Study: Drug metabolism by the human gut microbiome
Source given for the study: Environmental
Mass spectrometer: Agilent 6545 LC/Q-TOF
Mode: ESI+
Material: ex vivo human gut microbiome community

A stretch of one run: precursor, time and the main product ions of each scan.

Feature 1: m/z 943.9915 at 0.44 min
943.993   100
168.803   19
423.520   15
633.451   14
349.195   13
203.007   12
131.167   12
899.108   9
840.716   8
307.178   5

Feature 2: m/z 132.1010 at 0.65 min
105.941   100
115.915   80
113.145   57
107.036   46
102.998   44
109.062   33
115.923   27
105.988   27
117.918   27
105.996   18

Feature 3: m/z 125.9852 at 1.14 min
100.933   100
100.953   30
122.962   12
109.861   10
122.976   7

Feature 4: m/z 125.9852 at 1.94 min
109.062   100
113.900   27
109.072   19
123.053   9

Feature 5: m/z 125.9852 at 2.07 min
102.951   100
102.963   20
102.714   7

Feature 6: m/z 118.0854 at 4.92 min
118.086   100
100.114   14
102.088   7
104.050   2
104.026   2
102.053   1
101.114   1

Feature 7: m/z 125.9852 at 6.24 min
120.319   100

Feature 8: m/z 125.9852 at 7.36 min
113.410   100
121.477   73

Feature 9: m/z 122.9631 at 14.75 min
109.944   100
122.961   36
100.957   20
114.969   15
110.964   14
110.949   12
111.939   4

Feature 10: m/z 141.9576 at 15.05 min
104.008   100
100.931   79
103.955   20
101.931   9
102.932   5
102.013   5

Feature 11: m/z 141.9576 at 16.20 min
104.008   100
100.931   45
103.956   10
102.013   7

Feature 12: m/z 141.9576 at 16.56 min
104.007   100
100.931   36
102.013   9
100.942   6
